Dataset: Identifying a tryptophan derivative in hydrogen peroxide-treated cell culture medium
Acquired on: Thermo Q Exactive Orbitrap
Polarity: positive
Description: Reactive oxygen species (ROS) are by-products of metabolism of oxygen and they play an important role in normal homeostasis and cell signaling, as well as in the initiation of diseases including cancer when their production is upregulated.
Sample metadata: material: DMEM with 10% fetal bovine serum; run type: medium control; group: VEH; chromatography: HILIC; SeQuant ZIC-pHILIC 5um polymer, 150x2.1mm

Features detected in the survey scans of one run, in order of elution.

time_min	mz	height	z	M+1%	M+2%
3.40	163.0976	6.1e4	-	-	-
3.40	219.0757	5.9e4	-	-	-
3.40	216.1224	5.8e4	-	-	-
3.40	281.1745	5.3e4	-	-	-
3.40	184.1328	5.3e4	-	-	-
3.40	98.0605	4.8e4	-	-	-
3.40	210.1120	4.6e4	-	-	-
3.40	198.1119	4.4e4	-	-	-
3.40	154.0859	4.2e4	-	-	-
3.40	228.1227	4.0e4	-	-	-
3.40	218.1233	3.9e4	-	-	-
3.40	106.0866	3.9e4	-	-	-
3.40	304.2472	3.9e4	-	-	-
3.40	313.1747	3.3e4	-	-	-
3.43	125.0710	1.3e5	-	-	-
3.43	107.0495	1.1e5	-	-	-
3.43	354.1437	7.9e4	-	-	-
3.43	179.0635	7.1e4	-	-	-
3.43	201.1595	6.4e4	-	-	-
3.43	161.0741	5.3e4	-	-	-
3.43	333.9536	3.5e4	-	-	-
3.46	369.3507	1.5e5	1	32	-
3.46	194.0842	8.5e4	-	-	-
3.46	212.0198	6.2e4	-	-	-
3.46	127.0866	5.3e4	-	-	-
3.46	150.1122	3.5e4	-	-	-
3.46	168.0686	2.9e4	-	-	-
3.48	112.0872	3.3e5	-	-	-
3.48	84.0562	1.9e5	-	-	-
3.48	140.0818	1.7e5	-	-	-
3.48	75.0559	1.3e5	-	-	-
3.48	87.0558	1.3e5	-	-	-
3.48	89.0714	1.1e5	-	-	-
3.48	113.0712	1.1e5	-	-	-
3.48	128.0818	9.6e4	-	-	-
3.48	126.0662	9.5e4	-	-	-
3.48	203.2228	8.6e4	-	-	-
3.48	114.0664	8.3e4	-	-	-
3.48	156.0766	8.3e4	-	-	-
3.48	85.0766	6.8e4	-	-	-
